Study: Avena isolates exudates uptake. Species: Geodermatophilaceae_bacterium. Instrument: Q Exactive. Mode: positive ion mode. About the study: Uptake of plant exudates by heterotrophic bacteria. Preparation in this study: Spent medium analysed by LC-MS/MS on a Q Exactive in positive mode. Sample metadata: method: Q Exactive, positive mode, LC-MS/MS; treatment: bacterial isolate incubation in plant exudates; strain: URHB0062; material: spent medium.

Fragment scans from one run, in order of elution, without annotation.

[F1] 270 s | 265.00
241.988   1000 | 265.004   830 | 223.977   346 | 256.004   286

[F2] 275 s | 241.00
241.004   1000 | 232.004   224 | 213.993   219 | 223.978   51 | 178.793   38 | 97.005   35 | 79.034   35 | 220.822   34 | 82.088   30 | 63.925   28 | 71.084   27

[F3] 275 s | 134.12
98.097   1000 | 134.118   454 | 116.108   281 | 74.061   49 | 56.050   42 | 99.100   38 | 70.066   32

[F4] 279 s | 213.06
213.060   1000 | 153.027   669 | 88.077   474 | 189.217   90 | 71.957   83 | 101.921   79 | 104.036   72 | 102.916   69 | 114.943   67

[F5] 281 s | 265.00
241.988   1000 | 265.004   830 | 223.977   379 | 256.003   323 | 196.966   30

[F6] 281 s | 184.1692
102.092   1000 | 184.170   166 | 103.095   30

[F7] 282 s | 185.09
102.092   1000 | 185.093   459 | 103.095   86 | 167.082   30

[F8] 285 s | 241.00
241.004   1000 | 213.994   239 | 232.003   228 | 223.978   52 | 207.934   30 | 181.097   26 | 147.832   25 | 77.076   23

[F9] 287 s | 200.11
200.112   1000 | 74.097   911 | 58.066   847 | 100.076   278 | 123.117   271 | 151.087   119 | 181.098   78 | 69.071   70 | 81.071   69 | 75.101   57 | 123.092   44 | 57.071   38 | 135.093   35 | 85.941   31

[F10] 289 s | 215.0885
215.089   1000 | 74.097   132 | 94.085   32 | 136.834   29 | 66.986   27 | 70.046   24

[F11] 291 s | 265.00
241.988   1000 | 265.004   862 | 223.977   393 | 256.004   346

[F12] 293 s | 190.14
116.108   1000 | 172.134   509 | 98.097   477 | 114.092   333 | 149.024   178 | 154.123   104 | 96.082   33

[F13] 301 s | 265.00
241.988   1000 | 265.004   904 | 223.978   343 | 256.004   288

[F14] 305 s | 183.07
102.092   1000 | 101.060   164 | 165.058   78 | 83.050   77 | 183.069   49 | 71.050   39

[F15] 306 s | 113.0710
113.072   1000 | 71.061   615 | 96.069   402 | 95.061   241 | 69.071   35 | 79.055   35 | 70.030   31 | 69.034   30 | 68.050   28 | 97.065   27 | 57.071   24 | 96.009   21

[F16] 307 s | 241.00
241.004   1000 | 134.027   878 | 165.055   336 | 222.077   251 | 232.004   220 | 121.029   118 | 213.993   110 | 60.045   105 | 223.977   79 | 135.031   67 | 166.059   66 | 223.081   58 | 119.050   55 | 192.067   51 | 88.022   50 | 104.000   44 | 54.082   44

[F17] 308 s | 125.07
125.071   1000 | 81.046   743 | 83.061   333 | 109.040   293 | 54.035   235 | 82.053   192 | 111.021   126 | 97.040   56 | 108.045   41 | 107.061   38 | 80.051   33 | 69.046   29 | 70.041   27 | 70.063   26

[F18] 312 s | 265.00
241.988   1000 | 223.977   366 | 256.004   261

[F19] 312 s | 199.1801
74.097   1000 | 199.181   311 | 100.076   299 | 58.066   215 | 69.071   180 | 111.118   140 | 123.117   93 | 81.071   47 | 130.051   46

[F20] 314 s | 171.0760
171.077   1000 | 89.072   471 | 72.045   208 | 107.061   78 | 123.056   70 | 153.066   62 | 83.086   47 | 123.092   45 | 128.071   22 | 111.056   21 | 125.071   20 | 152.071   18 | 95.061   17

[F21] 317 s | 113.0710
113.071   1000 | 71.061   559 | 95.061   556 | 96.069   353 | 68.050   67 | 79.055   38

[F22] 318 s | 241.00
241.004   1000 | 213.993   269 | 134.027   178 | 232.004   156 | 60.045   109 | 223.976   85 | 97.029   38 | 120.960   26 | 60.040   25 | 73.916   23

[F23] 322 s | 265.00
241.988   1000 | 223.977   455 | 256.004   272

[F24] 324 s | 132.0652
60.045   1000 | 132.066   260 | 73.029   136 | 72.045   81 | 114.056   80 | 86.061   54 | 68.050   51 | 85.029   42 | 58.066   35

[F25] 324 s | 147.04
119.050   1000 | 91.055   338 | 123.965   131 | 120.053   45

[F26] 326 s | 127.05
127.051   1000 | 84.045   68 | 109.040   56 | 83.061   50 | 70.030   34 | 109.077   31 | 81.034   25 | 81.045   24 | 108.056   24 | 81.071   18 | 72.045   12 | 100.040   11 | 85.066   10 | 69.034   9 | 109.029   9 | 56.051   7 | 82.066   6 | 85.029   6 | 54.035   6 | 99.056   6

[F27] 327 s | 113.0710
95.061   1000 | 113.072   481 | 68.050   94 | 96.065   30

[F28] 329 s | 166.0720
166.073   1000 | 149.024   89 | 148.051   20 | 148.075   18 | 123.117   17

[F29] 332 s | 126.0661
126.067   1000 | 84.045   117 | 109.040   52 | 83.061   38 | 70.030   28 | 108.056   18 | 81.034   16 | 81.045   15 | 109.077   15 | 69.034   7 | 111.021   6 | 56.050   6 | 99.045   6 | 81.071   6 | 85.030   6 | 55.019   6 | 98.060   6 | 85.053   5

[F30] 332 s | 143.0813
143.082   1000 | 72.045   212 | 99.056   100 | 60.045   79 | 56.051   65 | 125.071   37 | 126.079   37 | 97.066   34 | 83.061   33 | 71.086   29 | 95.061   28 | 83.086   27 | 97.029   21 | 96.918   18 | 125.023   17 | 55.055   16 | 57.046   16

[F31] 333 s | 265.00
241.988   1000 | 223.978   641 | 256.004   275

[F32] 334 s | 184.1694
102.092   1000 | 128.107   862 | 184.170   233 | 72.045   114 | 103.095   37 | 129.111   36

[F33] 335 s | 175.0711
84.045   1000 | 127.051   197 | 100.040   183 | 98.061   140 | 114.056   134 | 98.985   119 | 157.061   111 | 87.045   105 | 85.029   104 | 132.066   53 | 60.045   34 | 175.075   31

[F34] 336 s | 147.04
119.050   1000 | 91.055   350 | 123.965   133 | 86.061   46 | 83.050   31

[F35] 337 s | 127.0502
84.045   1000 | 127.051   783 | 72.045   68 | 70.030   57 | 56.050   36

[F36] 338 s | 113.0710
95.061   1000 | 113.072   488 | 68.050   100 | 84.045   75 | 96.045   48 | 96.064   33

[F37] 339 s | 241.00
213.993   1000 | 232.004   667 | 223.977   434 | 60.045   179 | 97.029   75 | 146.046   53 | 70.063   46 | 97.855   41 | 119.900   38

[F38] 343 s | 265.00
241.988   1000 | 223.977   620 | 256.004   320 | 196.966   34

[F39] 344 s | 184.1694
128.107   1000 | 102.092   425 | 184.170   146 | 72.045   138 | 129.111   45

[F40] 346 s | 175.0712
84.045   1000 | 98.061   809 | 87.045   506 | 126.055   303 | 114.055   199 | 175.075   167 | 98.985   160 | 90.056   156 | 127.051   143 | 100.040   138 | 157.061   118 | 96.045   85 | 158.082   83 | 85.029   81 | 116.072   53 | 97.029   48 | 60.046   47 | 69.034   40 | 132.066   38 | 103.021   37 | 86.061   34 | 130.050   32 | 58.030   31
